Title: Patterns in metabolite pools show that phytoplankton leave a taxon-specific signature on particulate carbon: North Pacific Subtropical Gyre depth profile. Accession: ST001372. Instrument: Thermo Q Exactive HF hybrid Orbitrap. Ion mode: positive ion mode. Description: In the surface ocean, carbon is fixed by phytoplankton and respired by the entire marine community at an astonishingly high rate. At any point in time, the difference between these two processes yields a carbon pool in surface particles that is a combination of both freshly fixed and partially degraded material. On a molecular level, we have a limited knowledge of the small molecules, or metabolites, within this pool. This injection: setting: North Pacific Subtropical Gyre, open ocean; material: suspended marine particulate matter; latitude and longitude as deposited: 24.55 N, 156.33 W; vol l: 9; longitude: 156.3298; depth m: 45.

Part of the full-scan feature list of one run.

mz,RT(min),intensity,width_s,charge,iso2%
538.270,4.70,7.2e4,2,2,-
488.271,4.70,5.9e4,3,-,-
188.564,4.73,1.1e5,1,-,-
336.202,4.74,1.1e5,3,1,-
197.118,4.74,6.1e4,5,-,-
291.144,4.74,4.9e4,3,-,-
313.126,4.75,1.9e5,3,1,-
308.171,4.75,8.2e4,3,-,-
297.152,4.75,4.1e4,2,-,-
364.234,4.76,6.4e4,3,-,-
111.021,4.76,3.5e5,4,-,-
301.165,4.76,4.1e4,3,-,-
156.991,4.78,1.9e5,25,-,-
183.989,4.78,5.2e4,18,-,-
166.080,4.78,4.0e4,3,-,-
401.179,4.81,4.1e4,3,-,-
111.021,4.81,2.9e5,11,-,-
480.601,4.82,4.6e4,2,3,-
134.072,4.82,4.4e4,4,-,-
447.185,4.84,7.1e4,3,-,-
442.229,4.84,7.0e4,3,-,-
392.229,4.84,4.0e4,3,-,-
419.192,4.84,6.3e4,10,-,-
482.261,4.84,5.9e4,6,1,-
115.039,4.85,2.2e5,2,-,-
113.024,4.85,1.9e5,3,-,-
99.045,4.85,1.5e5,3,-,-
145.050,4.85,1.3e5,3,-,-
216.096,4.85,7.7e4,11,-,-
295.179,4.85,6.8e4,3,2,-
198.149,4.86,1.0e5,3,-,-
111.045,4.87,5.3e5,1,-,-
129.055,4.87,2.6e5,3,-,-
141.047,4.87,2.4e5,1,-,-
109.029,4.87,2.4e5,1,-,-
126.055,4.87,1.1e5,1,-,-
506.261,4.87,5.2e4,4,-,-
135.097,4.88,1.5e5,1,-,-
134.090,4.89,2.6e5,1,-,-
489.198,4.89,6.0e4,11,-,-
129.055,4.90,4.0e5,1,-,-
113.024,4.90,2.9e5,1,-,-
123.056,4.90,2.8e5,2,-,-
109.029,4.90,2.5e5,2,-,-
115.039,4.90,2.1e5,2,-,-
99.045,4.90,2.1e5,1,-,-
110.061,4.90,2.0e5,1,-,-
126.055,4.90,1.8e5,2,-,-
124.040,4.90,1.5e5,2,-,-
96.045,4.90,1.4e5,1,-,-
145.050,4.90,1.4e5,2,-,-
141.055,4.90,1.0e5,2,-,-
168.066,4.90,8.8e4,1,-,-
172.153,4.90,8.3e4,31,-,-
112.076,4.90,8.2e4,2,-,-
215.164,4.90,7.2e4,15,-,-
112.040,4.90,6.0e4,1,-,-
138.055,4.90,4.4e4,2,-,-
136.103,4.91,1.9e5,6,-,-
151.558,4.91,6.4e4,4,-,-
183.112,4.91,4.9e4,3,-,-
141.047,4.92,4.8e5,2,1,-
180.094,4.92,2.1e5,7,-,-
186.076,4.92,5.3e4,2,-,-
172.070,4.92,5.1e4,4,-,-
182.109,4.92,5.0e5,5,1,-
166.080,4.92,3.9e4,6,-,-
151.055,4.93,3.6e5,5,2,-
133.084,4.93,3.4e5,5,-,-
306.081,4.93,1.1e5,5,-,-
317.075,4.93,1.1e5,4,-,-
277.056,4.93,5.1e4,5,-,-
197.097,4.93,4.7e4,5,-,-
296.053,4.93,4.1e4,5,-,-
122.089,4.93,3.9e4,5,-,-
171.568,4.94,4.4e5,5,2,-
151.092,4.94,3.3e5,3,-,-
265.055,4.94,9.7e4,5,-,-
301.103,4.94,6.1e4,6,-,-
180.096,4.95,2.5e5,4,-,-
151.092,4.97,5.6e5,4,1,-
123.097,4.97,6.3e4,7,-,-
152.095,4.97,4.6e4,9,-,-
209.154,4.97,4.4e4,9,-,-
313.155,4.98,8.5e4,3,-,-
177.055,5.00,9.8e4,5,-,-
401.179,5.00,8.1e4,3,-,-
396.224,5.00,6.4e4,3,-,-
361.186,5.00,4.5e4,3,-,-
111.045,5.00,1.5e5,1,-,-
115.039,5.00,9.9e4,1,-,-
216.095,5.00,6.9e4,7,-,-
260.165,5.00,4.7e4,3,-,-
324.202,5.01,4.1e4,3,-,-
298.615,5.01,3.9e4,2,-,-
537.253,5.01,2.9e5,3,1,-
515.271,5.01,1.9e5,3,1,-
560.329,5.01,1.6e5,3,1,-
391.227,5.01,4.4e4,2,-,-
141.047,5.03,3.2e5,1,-,-
111.045,5.03,2.7e5,1,-,-
129.055,5.03,2.5e5,2,-,-
231.117,5.03,2.0e5,1,-,-
115.039,5.03,1.9e5,1,-,-
150.085,5.03,1.7e5,8,-,-
145.050,5.03,1.5e5,1,-,-
113.024,5.03,1.4e5,1,-,-
99.045,5.03,1.3e5,1,-,-
126.055,5.03,1.3e5,1,-,-
197.154,5.03,1.2e5,16,-,-
109.029,5.03,9.8e4,1,-,-
180.160,5.03,8.1e4,1,-,-
259.148,5.03,6.2e4,1,-,-
187.133,5.03,5.8e4,4,-,-
186.076,5.03,4.8e4,2,-,-
169.102,5.03,4.7e4,3,-,-
173.118,5.03,4.7e4,3,-,-
132.102,5.03,4.2e4,4,-,-
171.102,5.03,4.1e4,32,-,-
123.046,5.03,4.8e4,42,-,-
428.250,5.04,4.5e4,3,-,-
223.138,5.04,4.4e4,3,-,-
221.060,5.06,4.1e4,4,-,-
284.058,5.06,4.0e4,4,-,-
155.060,5.06,6.7e4,3,-,-
175.573,5.06,5.1e4,4,-,-
268.086,5.06,4.1e4,4,-,-
376.197,5.08,5.4e4,3,-,-
461.203,5.09,4.6e4,9,-,-
385.150,5.09,4.1e4,4,-,-
127.039,5.10,4.7e5,2,-,-
115.039,5.10,7.2e4,2,-,-
443.192,5.10,5.2e4,11,-,-
478.229,5.10,4.1e4,11,-,-
191.165,5.10,3.9e4,3,-,-
489.937,5.10,7.3e4,3,3,-
245.139,5.11,1.9e5,2,1,-
195.082,5.11,1.1e5,5,1,-
227.128,5.11,7.7e4,3,-,-
285.131,5.11,6.0e4,3,-,-
308.207,5.11,4.2e4,3,-,-
332.171,5.13,8.6e4,3,-,-
111.021,5.14,2.8e5,3,-,-
123.046,5.15,4.2e4,4,-,-
480.601,5.16,1.1e5,3,3,-
371.132,5.16,1.1e5,2,1,-
366.177,5.16,6.6e4,3,-,-
401.230,5.16,4.2e4,3,2,-
505.227,5.17,7.4e4,3,-,-
500.271,5.17,4.4e4,2,-,-
394.208,5.17,4.3e4,3,-,-
111.021,5.18,2.9e5,2,-,-
166.103,5.18,4.0e4,3,-,-
123.046,5.21,4.0e4,4,-,-
127.039,5.21,5.3e5,1,-,-
181.102,5.21,3.2e5,1,1,-
141.047,5.21,1.7e5,2,1,-
113.024,5.21,9.1e4,1,-,-
134.090,5.21,7.4e4,1,-,-
111.044,5.21,7.3e4,1,-,-
216.096,5.21,6.3e4,8,-,-
129.055,5.21,5.9e4,2,-,-
180.096,5.21,5.8e4,2,-,-
183.989,5.21,5.3e4,29,-,-
145.050,5.21,5.0e4,2,-,-
126.055,5.21,4.9e4,2,-,-
182.109,5.21,4.8e4,2,-,-
133.084,5.21,4.1e4,2,-,-
233.175,5.21,4.1e4,6,-,-
111.021,5.25,2.9e5,2,-,-
276.984,5.26,5.2e4,3,-,-
216.095,5.27,5.9e4,9,-,-
111.021,5.29,2.9e5,3,-,-
184.133,5.29,5.1e4,3,-,-
202.144,5.29,4.3e4,4,-,-
401.181,5.31,1.2e5,7,1,-
195.138,5.31,6.0e4,9,-,-
656.350,5.31,4.8e4,3,2,-
480.281,5.32,6.9e4,7,1,-
494.261,5.32,5.4e4,7,-,-
472.276,5.32,4.9e4,3,-,-
441.174,5.32,4.4e4,9,-,-
150.085,5.32,2.0e5,4,-,-
464.250,5.32,1.2e5,8,-,-
535.240,5.32,7.3e4,10,1,-
436.219,5.32,5.7e4,9,-,-
598.308,5.32,5.2e4,9,1,-
149.060,5.34,1.7e5,4,-,-
233.079,5.34,1.7e5,3,1,-
188.564,5.34,1.4e5,60,-,-
217.105,5.34,8.4e4,6,-,-
211.097,5.34,6.6e4,4,-,-
216.096,5.34,6.4e4,11,-,-
109.029,5.37,4.5e5,2,-,-
129.055,5.37,3.9e5,1,-,-
99.045,5.37,3.0e5,1,-,-
113.060,5.37,2.1e5,1,-,-
141.047,5.37,1.5e5,2,-,-
113.024,5.37,1.5e5,1,-,-
115.039,5.37,1.4e5,1,-,-
126.055,5.37,1.3e5,1,-,-
145.050,5.37,9.0e4,1,-,-
125.060,5.37,8.7e4,1,-,-
110.061,5.37,7.3e4,1,-,-
142.050,5.37,4.1e4,2,-,-
177.055,5.37,4.0e4,2,-,-
172.170,5.39,1.0e5,4,-,-
215.176,5.39,4.0e4,3,-,-
157.123,5.40,5.1e4,5,-,-
171.035,5.40,4.7e4,230,-,-
111.021,5.40,2.8e5,1,-,-
151.092,5.42,2.9e5,4,1,-
111.044,5.42,1.1e5,2,-,-
183.989,5.43,4.9e4,7,-,-
111.021,5.44,2.7e5,2,-,-
274.202,5.44,6.1e4,3,-,-
281.175,5.44,4.0e4,3,-,-
374.192,5.44,5.1e4,3,-,-
136.022,5.45,3.3e5,15,-,-
146.060,5.45,5.1e4,4,-,-
213.146,5.47,9.9e4,4,-,-
191.164,5.47,7.7e4,5,-,-
123.046,5.49,5.4e4,18,-,-
473.200,5.49,5.1e4,3,-,-
468.245,5.49,4.1e4,4,-,-
663.868,5.51,8.6e4,2,2,-
406.244,5.51,6.6e4,3,-,-
111.045,5.52,3.5e5,1,-,-
141.047,5.52,1.8e5,1,-,-
115.039,5.52,1.7e5,1,-,-
99.045,5.52,1.3e5,1,-,-
109.029,5.52,8.9e4,2,-,-
145.050,5.52,8.0e4,2,-,-
126.055,5.52,7.1e4,1,-,-
141.055,5.52,3.9e4,2,-,-
111.021,5.53,2.9e5,2,-,-
524.271,5.53,7.1e4,9,-,-
552.303,5.53,1.3e5,8,1,-
489.234,5.53,9.8e4,9,1,-
507.245,5.53,4.9e4,7,-,-
156.991,5.56,1.5e5,4,-,-
540.303,5.56,9.9e4,7,1,-
477.234,5.56,6.3e4,9,1,-
199.170,5.57,1.4e5,7,1,-
521.807,5.58,6.9e4,3,2,-
339.159,5.58,6.7e4,3,-,-
296.142,5.60,7.3e4,3,-,-
183.989,5.60,4.1e4,5,-,-
156.991,5.60,1.6e5,7,-,-
538.287,5.60,4.5e4,12,-,-
111.021,5.61,3.3e5,6,-,-
123.046,5.61,4.7e4,6,-,-
415.158,5.62,1.3e5,3,1,-
410.203,5.62,9.3e4,3,-,-
656.350,5.62,7.5e4,3,2,-
342.192,5.62,6.5e4,3,-,-
604.319,5.62,4.6e4,3,-,-
95.050,5.62,5.6e5,2,-,-
111.045,5.62,3.2e5,1,-,-
109.029,5.62,8.1e4,1,-,-
110.061,5.62,6.4e4,1,-,-
115.039,5.62,6.3e4,2,-,-
126.055,5.62,4.8e4,3,-,-
141.047,5.63,1.4e5,1,1,-
249.095,5.64,1.4e5,3,-,-
243.088,5.64,1.1e5,3,-,-
612.324,5.64,3.9e4,9,-,-
111.021,5.65,3.2e5,2,-,-
231.171,5.66,3.8e5,3,1,-
95.050,5.67,4.3e5,3,-,-
453.344,5.67,8.1e4,3,1,-
549.255,5.67,4.8e4,9,-,-
123.046,5.68,5.4e4,3,-,-
111.021,5.69,3.0e5,3,-,-
415.158,5.70,1.6e5,3,1,-
410.203,5.70,1.4e5,3,1,-
393.176,5.70,4.2e4,3,-,-
95.050,5.71,4.1e5,2,-,-
216.160,5.72,7.2e4,3,-,-
591.266,5.72,4.8e4,19,1,-
352.197,5.74,1.0e5,3,1,-
357.152,5.74,5.8e4,3,-,-
123.046,5.74,5.6e4,3,-,-
95.050,5.74,4.5e5,2,-,-
286.202,5.74,1.2e5,4,1,-
94.546,5.75,9.2e4,7,-,-
400.187,5.76,6.4e4,3,-,-
111.044,5.76,4.4e5,1,-,-
129.055,5.76,2.0e5,2,-,-
113.024,5.76,1.3e5,1,-,-
109.029,5.76,1.1e5,1,-,-
99.045,5.76,9.4e4,1,-,-
126.055,5.76,8.8e4,1,-,-
96.045,5.76,8.2e4,1,-,-
115.039,5.76,7.8e4,1,-,-
145.050,5.76,5.9e4,1,-,-
183.989,5.76,5.6e4,12,-,-
111.021,5.79,3.1e5,6,-,-
487.220,5.79,7.1e4,3,1,-
123.046,5.79,5.7e4,3,-,-
141.047,5.80,1.1e5,2,-,-
478.266,5.81,4.5e4,7,-,-
200.147,5.81,4.6e5,35,-,-
479.180,5.81,1.5e5,3,1,-
220.133,5.81,7.4e4,3,-,-
111.021,5.82,3.3e5,2,-,-
494.297,5.82,7.0e4,9,1,-
189.055,5.82,9.8e4,4,-,-
156.991,5.83,1.7e5,10,-,-
94.546,5.84,1.1e5,6,-,-
123.046,5.85,5.6e4,3,-,-
244.191,5.85,5.5e4,3,-,-
588.267,5.85,4.3e4,3,-,-
156.991,5.86,1.7e5,9,-,-
199.133,5.86,6.9e4,4,-,-
181.123,5.86,6.9e4,5,-,-
416.229,5.86,6.7e4,4,-,-
353.160,5.86,6.7e4,4,-,-
207.143,5.86,5.2e4,3,-,-
415.197,5.87,4.5e4,8,-,-
183.989,5.88,4.7e4,6,-,-
163.112,5.88,3.9e4,43,-,-
396.166,5.89,6.5e4,5,-,-
129.055,5.90,6.3e5,2,-,-
109.029,5.90,6.2e5,1,-,-
141.047,5.90,4.7e5,1,1,-
99.045,5.90,3.5e5,1,-,-
115.039,5.90,3.3e5,1,-,-
110.061,5.90,3.3e5,1,-,-
111.021,5.90,3.0e5,6,-,-
113.060,5.90,2.9e5,1,-,-
126.055,5.90,2.8e5,1,-,-
113.024,5.90,2.5e5,1,-,-
123.056,5.90,2.3e5,1,-,-
96.045,5.90,2.2e5,1,-,-
141.055,5.90,1.7e5,2,-,-
145.050,5.90,1.6e5,1,-,-
130.087,5.90,1.4e5,1,-,-
98.061,5.90,1.4e5,1,-,-
168.066,5.90,1.4e5,2,-,-
112.076,5.90,1.1e5,1,-,-
124.040,5.90,1.0e5,2,-,-
128.071,5.90,9.6e4,1,-,-
150.085,5.90,7.6e4,1,-,-
125.060,5.90,7.1e4,1,-,-
164.921,5.90,6.8e4,2,-,-
114.055,5.90,6.4e4,1,-,-
143.070,5.90,5.8e4,1,-,-
186.076,5.90,4.8e4,2,-,-
138.055,5.90,4.6e4,1,-,-
153.055,5.90,4.4e4,2,-,-
177.055,5.90,4.2e4,2,-,-
384.192,5.90,5.5e4,3,-,-
492.281,5.91,4.0e4,9,-,-
440.192,5.92,4.8e4,4,-,-
197.154,5.93,6.8e4,4,-,-
442.260,5.93,6.5e4,3,-,-
157.123,5.94,5.1e4,3,-,-
176.552,5.94,4.1e4,4,-,-
180.073,5.95,2.0e5,14,-,-
141.051,5.95,2.0e5,9,1,15
124.041,5.95,1.8e5,13,-,-
192.062,5.95,1.4e5,6,-,-
165.068,5.95,1.4e5,8,-,-
552.303,5.95,8.4e4,8,1,-
262.050,5.95,5.4e4,5,-,-
209.081,5.95,3.5e5,4,1,-
111.021,5.95,3.1e5,2,-,-
232.097,5.95,1.1e5,4,1,-
185.558,5.95,6.9e4,4,-,-
350.197,5.95,6.1e4,3,-,-
197.066,5.95,5.1e4,4,-,-
362.254,5.95,5.0e4,3,-,-
453.344,5.96,5.4e4,3,-,-
322.165,5.96,5.1e4,3,-,-
489.234,5.96,5.0e4,9,1,-
305.139,5.96,4.5e4,3,-,-
497.260,5.97,1.1e5,4,1,-
519.242,5.98,2.1e5,4,1,-
542.318,5.98,6.1e4,3,-,-
95.044,5.98,1.6e5,31,-,-
114.559,5.98,7.8e4,30,-,-
514.287,5.99,3.3e5,4,1,5
94.546,5.99,1.2e5,11,-,-
182.033,5.99,6.9e4,29,-,-
111.021,6.00,3.1e5,4,-,-
538.287,6.00,4.1e4,10,-,-
156.991,6.01,1.5e5,1,-,-
220.133,6.01,1.0e5,3,1,-
156.984,6.03,7.3e4,289,-,-
264.117,6.04,4.2e4,3,-,-
610.345,6.04,7.0e4,7,1,-
231.117,6.04,5.7e4,1,-,-
531.244,6.05,6.3e4,11,-,-
594.313,6.06,6.1e4,9,1,-
566.282,6.06,4.3e4,10,-,-
123.046,6.07,6.0e4,4,-,-
325.126,6.09,4.8e4,3,-,-
320.171,6.10,6.2e4,3,-,-
608.329,6.11,4.5e4,9,1,-
